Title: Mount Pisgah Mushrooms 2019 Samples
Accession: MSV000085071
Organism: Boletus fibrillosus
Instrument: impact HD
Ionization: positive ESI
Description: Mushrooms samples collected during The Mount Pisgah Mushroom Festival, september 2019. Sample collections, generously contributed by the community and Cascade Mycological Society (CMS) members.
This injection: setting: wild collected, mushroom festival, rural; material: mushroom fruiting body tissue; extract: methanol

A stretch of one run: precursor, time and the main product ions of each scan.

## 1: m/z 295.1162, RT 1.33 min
120.0551 999
144.0576 419
84.0145 230
237.1443 164
186.0716 134
166.0649 102
131.0246 99
136.0397 99
232.0786 92
147.0251 72
121.0591 66
103.0273 64
130.0253 60
104.0256 54
145.0579 50
109.0020 50
182.0602 43
278.0902 42
107.0214 41
167.0629 39
149.0367 36
117.0425 30

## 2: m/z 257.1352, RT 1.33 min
197.1099 999
127.0249 368
169.0402 258
109.0137 193
144.0580 169
123.0290 140
257.1342 132
198.1123 114
81.0147 110
111.0289 91
255.1591 68
124.0136 63
84.0137 60
139.0612 54
105.0423 50
128.0323 50
141.0414 48
112.0258 47
125.0062 44
151.0252 44
95.0328 43
239.1238 43

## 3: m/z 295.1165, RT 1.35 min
120.0548 999
144.0573 434
84.0150 190
166.0650 168
186.0712 160
103.0268 105
237.1460 90
232.0806 89
136.0409 88
131.0246 79
121.0581 77
147.0241 67
130.0249 55
109.0016 52
185.0825 47
170.0431 36
168.0442 35
93.0424 31
182.0602 31
104.0254 30
164.0521 29
145.0611 27

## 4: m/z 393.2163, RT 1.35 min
144.0577 999
230.1220 861
309.1693 635
216.1054 502
150.0683 324
307.1537 259
355.1752 196
212.1103 183
198.0948 175
164.0860 169
231.1256 134
339.1809 127
357.1915 117
180.0811 113
182.0993 107
310.1736 97
145.0630 81
151.0719 75
337.1656 69
293.1740 64
263.1656 62
356.1824 61

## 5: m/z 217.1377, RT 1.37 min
144.0573 999
84.0146 916
130.0255 502
200.1100 371
127.0069 160
88.0831 112
143.0494 90
84.9985 74
171.1278 73
145.0612 54
112.0148 52
71.0541 52
168.0438 42
102.0272 39
201.1121 38
126.0003 37
186.0858 36
203.0469 36
140.0109 36
165.0271 35
151.0095 35
85.0197 34

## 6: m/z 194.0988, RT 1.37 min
105.0428 999
103.0268 193
79.0235 117
105.0178 92
77.0080 59
106.0452 54
135.0181 24
95.0221 21

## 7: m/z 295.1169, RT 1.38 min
120.0551 999
144.0576 378
186.0733 155
166.0645 131
84.0148 126
121.0573 106
232.0800 102
103.0266 80
237.1416 75
136.0506 75
278.0883 53
131.0228 52
130.0253 49
167.0616 42
158.0381 35
221.1463 33
105.0422 33
145.0591 31
185.0868 30
107.0209 28
147.0247 25
137.0535 24

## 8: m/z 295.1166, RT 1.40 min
120.0553 999
144.0575 333
84.0147 164
186.0704 164
136.0500 116
166.0652 101
232.0796 96
237.1439 85
103.0263 80
121.0591 50
131.0239 49
130.0261 48
107.0217 44
91.0257 39
145.0619 28
149.0403 27
117.0438 25
156.0564 25
207.1317 25
278.0879 25
155.0387 22
221.1482 21

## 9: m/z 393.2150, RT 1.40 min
230.1220 999
309.1693 831
144.0579 731
216.1052 699
150.0681 416
307.1528 364
355.1757 250
180.0831 225
212.1103 205
357.1917 172
198.0916 169
164.0863 162
339.1764 148
310.1743 144
182.0973 131
231.1248 129
231.1542 126
242.0856 108
248.1332 105
210.0952 104
116.0449 103
258.1192 103

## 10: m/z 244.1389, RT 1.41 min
144.0580 999
84.9992 901
185.0601 160
83.0184 159
187.0566 131
117.0419 85
105.0415 85
228.0629 75
155.0336 71
187.0801 67
70.0349 53
72.0487 51
86.0673 50
215.0868 50
161.0816 49
109.0493 48
145.0576 48
225.0737 47
86.0010 45
242.1415 42
89.0143 39
130.0253 39

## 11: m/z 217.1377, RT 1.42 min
84.0146 999
200.1099 571
130.0252 546
144.0573 503
88.0828 152
171.1286 91
84.9985 67
102.0268 54
201.1137 47
127.0069 46
71.0538 41
143.0486 40
145.0587 30
131.0284 30
168.0454 28
172.1127 27
85.0185 24
83.0304 24
151.0103 23
164.0189 22
170.0995 20

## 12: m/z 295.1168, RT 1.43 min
120.0551 999
144.0575 365
186.0729 193
103.0268 144
84.0145 139
166.0657 108
121.0576 100
232.0826 86
237.1445 83
136.0509 81
131.0240 65
130.0255 64
221.1483 45
278.0892 33
145.0620 30
185.0847 25
107.0219 25
119.0228 24
187.0740 23
158.0721 23
149.0370 22
127.0095 21

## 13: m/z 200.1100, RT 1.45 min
130.0249 999
200.1101 924
84.9987 360
84.0141 140
102.0280 135
95.0311 103
131.0276 95
88.0843 50
105.0417 45
94.9837 43

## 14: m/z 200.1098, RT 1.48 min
130.0254 999
200.1106 884
84.9994 406
84.0149 154
131.0291 127
172.1125 62
102.0259 51
71.0517 40
94.9840 37
144.0563 37
88.0829 36
183.1295 31

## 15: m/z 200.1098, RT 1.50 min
130.0253 999
200.1098 816
84.9986 215
102.0274 154
84.0151 131
88.0826 83
172.1117 47
176.9590 40
112.0154 34
82.0459 28
155.0387 25
156.0863 24
86.0289 24
95.0287 24

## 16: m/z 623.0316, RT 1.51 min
623.0312 999
540.0030 815
477.9852 280
558.0144 234
455.9824 147
475.9895 146
393.9640 137
415.9650 107
413.9710 90
331.9443 70
541.0073 70
351.9509 62
457.9799 52
373.9574 42
289.9323 39
395.9604 38

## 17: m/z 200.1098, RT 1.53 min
130.0253 999
200.1092 813
84.9987 317
102.0269 206
95.0321 175
84.0141 127
94.9844 69
112.0127 60
153.1167 54
88.0827 49
183.1276 48
105.0417 39
131.0285 32
69.9968 30
172.1109 27
172.9310 27
93.0397 26
87.0130 25
86.0055 23

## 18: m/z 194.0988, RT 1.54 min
105.0425 999
103.0269 198
79.0243 104
106.0451 72
77.0083 50
105.0177 47
95.0211 32
134.0719 24

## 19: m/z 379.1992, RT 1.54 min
200.1097 999
156.1161 399
208.0431 241
130.0250 197
343.1765 163
201.1135 141
238.0554 137
194.0613 130
295.1525 126
256.0661 90
212.0748 82
164.0483 66
217.1366 63
176.0506 62
96.9998 61
142.0259 59
88.0824 55
228.0704 48
148.0544 47
154.1002 47
171.1262 45
162.0318 43

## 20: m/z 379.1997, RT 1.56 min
200.1095 999
156.1161 341
208.0421 187
130.0255 163
343.1778 148
194.0621 132
295.1531 117
201.1139 94
238.0551 85
256.0663 83
171.1297 66
97.0012 59
162.0325 57
192.0465 56
164.0498 55
228.0695 53
176.0499 43
212.0751 42
214.1264 41
142.0269 34
226.0541 32
157.1210 31

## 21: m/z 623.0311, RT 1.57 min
623.0309 999
540.0037 824
477.9850 271
558.0131 237
393.9631 183
475.9899 155
455.9826 152
541.0054 125
415.9669 123
413.9705 93
331.9442 75
457.9779 58
289.9302 58
351.9501 58
373.9580 40
269.9237 38

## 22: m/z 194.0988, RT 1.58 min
105.0426 999
103.0268 204
79.0242 101
77.0080 45
106.0460 45
105.0176 40
95.0205 36

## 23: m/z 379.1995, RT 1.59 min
200.1095 999
156.1161 415
130.0256 230
208.0428 227
194.0626 135
343.1752 125
295.1521 106
201.1135 99
238.0553 96
97.0003 81
256.0670 71
88.0833 67
164.0491 61
176.0500 57
228.0702 57
279.1571 55
162.0328 47
192.0457 41
217.1356 40
142.0265 38
325.1663 37
114.0285 36

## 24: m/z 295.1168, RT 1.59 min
120.0553 999
144.0567 308
186.0714 197
84.0149 185
166.0649 118
103.0267 87
121.0592 84
232.0797 82
131.0243 65
130.0254 57
107.0228 52
136.0528 50
149.0371 41
145.0626 38
185.0875 26
278.0887 24
156.0581 21
105.0420 21

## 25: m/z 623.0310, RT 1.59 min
623.0311 999
540.0042 853
558.0150 327
477.9857 285
393.9622 178
475.9886 169
455.9825 132
413.9700 116
331.9444 114
415.9673 102
541.0073 91
289.9312 65
351.9514 58
478.9858 55
457.9799 45
353.9462 44

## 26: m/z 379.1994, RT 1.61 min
200.1097 999
156.1164 353
208.0422 208
130.0256 192
343.1762 143
295.1518 142
194.0618 110
201.1137 95
238.0553 78
164.0493 66
256.0669 59
192.0467 55
88.0830 51
176.0513 46
217.1366 40
228.0709 40
212.0742 39
279.1562 38
325.1617 37
162.0331 35
307.1531 34
96.9997 33

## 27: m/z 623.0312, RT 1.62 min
623.0317 999
540.0042 900
477.9855 323
558.0143 252
475.9900 173
393.9635 161
455.9828 152
413.9710 139
415.9680 120
541.0060 101
331.9427 88
289.9301 55
457.9794 54
351.9505 48
395.9546 46
478.9827 42

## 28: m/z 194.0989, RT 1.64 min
105.0425 999
103.0270 197
79.0236 111
106.0466 69
77.0073 55
105.0175 55
95.0211 42
134.0727 21

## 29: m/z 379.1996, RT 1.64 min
200.1095 999
156.1159 314
208.0433 229
130.0260 193
343.1751 135
201.1137 131
194.0622 128
295.1531 119
238.0556 106
164.0495 61
171.1280 61
256.0675 57
176.0499 55
192.0460 47
96.9997 46
212.0743 41
148.0526 38
88.0830 38
297.1674 36
162.0347 36
217.1366 36
210.0578 36

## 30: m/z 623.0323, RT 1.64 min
623.0317 999
540.0046 819
477.9844 290
558.0147 288
475.9885 175
455.9815 157
393.9648 151
415.9661 122
413.9691 114
541.0078 102
331.9430 73
289.9308 53
351.9510 53
457.9786 52
291.9253 42
269.9205 40

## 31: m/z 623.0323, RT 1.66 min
623.0331 999
540.0034 949
477.9859 359
558.0152 321
393.9622 242
475.9893 225
455.9833 214
413.9704 149
415.9668 132
541.0048 128
351.9522 86
331.9439 78
457.9789 71
353.9480 65
373.9573 56
289.9301 50
395.9597 45
274.9167 43
269.9246 42

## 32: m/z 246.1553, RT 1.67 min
84.9986 999
105.0426 145
86.0676 124
230.1606 117
246.1570 106
156.1151 83
187.0761 80
132.0422 65
144.0809 65
128.0468 58
126.0677 49
84.0504 44
86.0285 40
168.0674 39
155.0572 38
69.0387 37
199.0670 37
143.0501 35
97.0055 34
201.0451 34

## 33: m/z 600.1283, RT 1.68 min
538.1257 999
479.0500 877
556.1359 865
539.1298 442
480.0525 375
301.0157 369
127.0080 361
185.0782 347
453.0681 333
557.1433 318
512.1481 318
451.0532 228
497.0580 214
423.0616 195
405.0497 170
261.1038 141
285.0206 117
481.0536 103
454.0754 99
395.0625 95
558.1346 89
217.1380 85

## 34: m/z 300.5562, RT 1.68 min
185.0794 999
298.0347 569
126.0001 516
242.0441 473
204.0719 271
149.0008 262
229.0708 247
168.0479 208
170.0536 180
186.0841 173
291.1080 171
222.0874 143
150.0093 140
243.0466 139
273.0999 138
123.9817 135
186.0578 134
127.0068 118
270.0394 112
176.9972 103
299.0459 93
141.9951 90

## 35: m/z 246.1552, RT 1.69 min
84.9990 999
86.0688 143
187.0764 117
105.0428 109
156.1192 96
246.1541 89
144.0577 50
144.0768 42
89.0124 41
84.0502 38
91.0263 36
127.0021 33
143.0509 32
86.0281 30
230.1543 30
188.0564 30
141.0520 30
86.0026 29
100.0469 27
201.0495 27
106.0443 26
98.9594 25

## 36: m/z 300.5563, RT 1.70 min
185.0788 999
298.0367 519
125.9999 420
242.0428 404
170.0536 276
149.0012 242
229.0726 182
291.1092 168
270.0371 166
176.9987 158
186.0848 138
150.0071 117
127.0065 114
204.0735 111
299.0394 99
280.0237 96
157.0454 84
168.0486 83
144.0566 81
123.9825 81
269.0322 77
245.1050 71

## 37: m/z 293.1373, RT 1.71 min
144.0574 999
145.0601 141
120.0556 105
185.0845 72
156.0575 55
105.0437 45
84.0134 39
136.0518 38
275.1235 36
168.0592 35
132.0592 31
143.0488 30
232.0803 26
246.0975 25
127.0065 24
117.0454 22

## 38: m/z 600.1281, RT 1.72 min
538.1242 999
479.0507 924
556.1366 736
185.0785 322
539.1309 314
557.1414 270
480.0521 270
453.0712 263
301.0153 225
127.0076 211
512.1461 206
423.0566 191
405.0480 156
497.0585 154
451.0568 111
513.1473 101
261.1048 80
540.1331 79
285.0212 77
325.0239 68
424.0587 66
435.0572 58

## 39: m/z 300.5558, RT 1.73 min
185.0782 999
298.0338 702
242.0419 644
170.0535 478
125.9993 393
270.0378 317
149.0004 272
229.0715 256
186.0833 225
127.0048 217
123.9816 178
280.0240 175
150.0085 156
291.1101 139
176.9975 138
252.0236 134
273.0979 128
110.0438 120
229.1056 118
297.0251 117
186.0591 114
222.0896 107

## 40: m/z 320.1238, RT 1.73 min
185.0790 999
144.0578 608
301.1064 599
229.0796 369
276.1310 338
303.1203 293
238.0855 278
255.0983 264
230.0851 254
302.1080 246
320.1213 242
125.9989 218
199.0683 217
186.0872 178
307.0978 162
127.0074 161
201.0845 151
188.0515 142
210.0899 142
286.1550 138
279.1057 132
105.0415 131

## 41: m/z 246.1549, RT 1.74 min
84.9986 999
86.0666 195
105.0432 167
187.0789 130
246.1513 123
144.0781 50
86.0023 47
94.0449 43
156.1185 43
106.0467 43
98.0337 39
120.0558 36
87.0726 35
216.0906 35
82.0346 33
79.0247 30
89.0141 28
127.0072 28
185.0736 27
130.0445 27
145.0451 27
230.1537 26

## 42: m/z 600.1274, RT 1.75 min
538.1254 999
479.0506 789
556.1367 776
185.0782 357
539.1285 298
301.0143 268
453.0691 229
480.0536 215
557.1376 209
497.0610 194
512.1476 190
423.0559 187
405.0478 178
127.0077 178
540.1266 126
186.0859 109
285.0212 96
451.0540 89
261.1045 82
513.1393 81
395.0637 71
481.0511 69

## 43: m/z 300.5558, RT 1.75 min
185.0779 999
298.0351 443
126.0000 437
242.0415 409
270.0365 289
170.0530 285
148.9996 223
176.9978 148
150.0078 137
229.0750 132
127.0080 128
186.0830 125
271.0418 124
269.0304 84
299.0368 77
151.9801 75
273.0984 62
227.0880 60
280.0260 60
169.9940 59
123.9828 58
297.0309 57

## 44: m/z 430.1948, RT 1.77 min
327.1266 999
309.1157 920
386.2031 272
328.1286 254
310.1176 196
353.1065 152
127.0078 138
291.1053 109
217.1376 98
368.1935 94
200.1104 91
335.0981 81
387.2049 73
371.1172 67
124.9917 64
311.1151 60
329.1281 54
343.1236 52
354.1129 40
325.1098 36
372.1243 34
88.0820 32

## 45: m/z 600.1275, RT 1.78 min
538.1252 999
479.0499 767
556.1367 756
539.1263 297
185.0782 294
453.0697 270
480.0532 223
557.1402 221
301.0154 220
127.0075 213
423.0592 210
512.1459 166
497.0616 166
405.0490 139
451.0526 137
513.1456 96
285.0205 88
540.1329 85
261.1025 82
558.1351 77
481.0485 71
454.0686 65

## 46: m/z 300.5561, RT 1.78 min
185.0786 999
298.0358 644
242.0419 599
149.0011 394
125.9997 372
170.0546 253
186.0832 197
176.9979 188
270.0383 180
229.0712 164
127.0068 164
150.0082 137
299.0377 121
269.0316 114
280.0232 112
252.0280 101
247.0372 97
297.0279 87
271.0447 85
141.9952 76
243.0440 76
158.0965 71

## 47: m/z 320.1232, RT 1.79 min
185.0788 999
301.1055 896
144.0577 474
255.0977 471
127.0074 366
302.1096 310
229.0803 303
238.0867 266
188.0507 251
186.0822 238
276.1328 226
199.0670 198
303.1233 177
320.1219 175
307.0973 172
125.9981 164
184.0702 142
279.1038 125
170.0417 110
228.0738 107
256.0988 104
200.0706 101

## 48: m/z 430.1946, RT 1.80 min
327.1259 999
309.1154 745
386.2034 269
328.1298 207
310.1185 158
127.0079 135
353.1074 112
291.1051 99
335.0950 92
368.1907 72
371.1174 66
124.9928 64
311.1142 56
343.1217 54
387.2062 49
292.1102 36
329.1230 35
325.1083 34
169.0207 28
369.1980 27
216.1089 26
186.0867 24

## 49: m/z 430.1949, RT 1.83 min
327.1266 999
309.1150 842
386.2013 263
328.1290 230
310.1195 195
291.1035 163
353.1075 138
127.0075 128
335.0955 91
368.1904 88
387.2078 72
329.1262 60
124.9908 52
371.1181 52
343.1222 48
311.1151 42
325.1094 34
263.1049 30
369.1919 28
354.1096 25
186.0858 22
171.0021 22

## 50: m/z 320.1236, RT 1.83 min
301.1072 999
185.0793 968
127.0072 436
255.0972 429
199.0679 402
276.1317 392
126.0006 392
302.1108 343
186.0832 337
144.0583 320
229.0803 307
238.0854 286
303.1203 260
201.0835 245
320.1247 239
170.0571 178
171.0716 178
307.1012 173
188.0508 170
274.0962 164
256.1031 146
124.9914 140

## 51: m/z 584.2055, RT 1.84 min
325.0887 999
231.0257 301
147.0352 252
454.1366 215
326.0927 212
437.1456 210
177.0137 182
149.0517 181
327.0874 145
566.1927 143
379.1046 105
288.0496 96
436.1263 85
293.0851 67
254.0472 65
308.0547 65
296.0618 59
181.0278 55
184.0727 55
509.1736 47
325.0457 46
455.1392 46

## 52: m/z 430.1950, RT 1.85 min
327.1268 999
309.1151 827
386.2029 270
328.1289 166
310.1208 160
291.1062 149
127.0072 132
353.1057 107
368.1917 72
329.1236 69
124.9924 57
387.2056 55
335.0938 50
371.1210 45
311.1129 43
343.1216 33
354.1131 28
125.9992 27
292.1056 26
325.1111 24
263.1058 24

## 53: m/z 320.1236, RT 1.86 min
301.1047 999
185.0786 668
255.0979 402
229.0791 371
303.1209 305
144.0578 297
127.0072 248
125.9999 244
199.0661 244
302.1107 222
238.0856 189
320.1218 187
307.0995 183
276.1315 166
188.0514 148
184.0714 146
256.1005 125
279.1040 112
171.0696 93
200.0748 87
179.0058 84
228.0755 80

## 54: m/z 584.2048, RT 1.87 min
325.0889 999
147.0349 274
231.0277 259
326.0917 192
454.1362 157
177.0116 149
566.1892 147
436.1247 109
149.0496 102
437.1438 102
327.0835 88
208.9874 72
379.1049 70
288.0558 67
293.0870 66
254.0479 63
268.0645 61
455.1421 60
118.0056 58
257.0656 47
308.0622 45
456.1375 43

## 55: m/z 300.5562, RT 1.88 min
185.0788 999
242.0421 640
298.0350 500
126.0001 469
170.0534 302
149.0008 279
270.0372 187
176.9981 164
127.0078 142
229.0724 122
243.0466 122
150.0071 116
186.0822 110
269.0327 102
271.0440 101
252.0281 85
280.0259 73
297.0276 62
299.0387 57
187.0757 52
247.0398 52
98.9845 46

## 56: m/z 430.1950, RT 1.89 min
327.1265 999
309.1157 719
386.2022 311
328.1303 199
310.1198 189
127.0074 115
353.1082 90
368.1920 82
291.1027 76
335.0963 71
387.2062 68
329.1257 62
124.9914 60
343.1222 59
371.1178 56
311.1145 42
292.1066 39
263.1080 30
369.1965 23
388.1997 23
354.1106 22

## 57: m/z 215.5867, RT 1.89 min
127.0072 999
151.0097 377
84.0144 269
164.0177 216
165.0265 200
125.9999 195
200.1100 190
144.0576 167
203.0460 166
191.0441 163
130.0256 145
186.0869 143
124.9922 130
177.0274 112
189.0286 110
99.9947 90
190.0366 88
128.0114 86
152.9912 84
100.0120 82
181.0215 78
152.0129 68

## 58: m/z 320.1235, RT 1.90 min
301.1065 999
185.0787 680
255.0992 525
229.0789 494
303.1198 348
199.0671 296
302.1091 256
144.0574 244
125.9992 239
188.0519 233
127.0058 208
320.1197 174
276.1320 172
238.0839 168
256.0984 164
282.0760 120
230.0831 119
186.0832 112
274.0952 104
171.0697 94
224.1038 94
170.0418 91

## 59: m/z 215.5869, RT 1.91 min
127.0073 999
200.1097 546
151.0089 347
165.0282 296
191.0452 284
177.0263 266
186.0854 230
130.0246 205
144.0584 201
170.0981 200
128.0104 196
203.0436 190
204.0523 174
91.0260 167
84.0149 163
189.0295 150
125.9995 148
185.0786 130
95.0589 109
119.0591 99
137.0742 99
100.0109 97

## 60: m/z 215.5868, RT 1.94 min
127.0072 999
151.0099 444
186.0856 418
203.0444 325
191.0442 324
200.1099 276
165.0274 238
84.0148 195
144.0580 178
126.0004 171
130.0250 163
128.0101 156
91.0255 156
185.0775 156
177.0272 150
164.0174 143
181.0210 140
124.9933 134
170.0974 129
189.0293 125
105.0423 121
204.0544 120

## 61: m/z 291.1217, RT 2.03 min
105.0426 999
144.0574 491
231.0969 275
291.1214 117
169.0388 97
142.0313 72
185.0858 62
184.0738 55
127.0252 54
232.1004 54
145.0636 52
103.0270 51
132.0549 51
143.0543 48
170.0400 48
125.9988 41
160.0374 38
110.0450 37
79.0234 35
231.0203 33
106.0446 31
155.0124 31

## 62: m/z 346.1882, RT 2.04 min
200.1101 999
130.0253 264
88.0832 237
84.0152 185
105.0433 175
171.1285 150
217.1362 144
241.0663 125
168.0437 114
201.1124 111
144.0544 93
154.1014 92
86.0655 87
98.0321 64
283.1596 50
120.0559 50
185.0747 49
195.0588 46
156.1169 43
149.0457 37
289.0759 37
71.0546 36

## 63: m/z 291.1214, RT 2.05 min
105.0430 999
144.0581 537
231.0971 207
291.1218 129
169.0424 105
103.0276 71
110.0457 67
79.0240 66
106.0463 64
186.0881 52
105.0179 52
127.0241 49
132.0578 47
130.0234 41
142.0265 41
160.0395 40
273.1088 39
109.0124 38
124.9902 38
185.0744 38
145.0625 37
232.0986 35
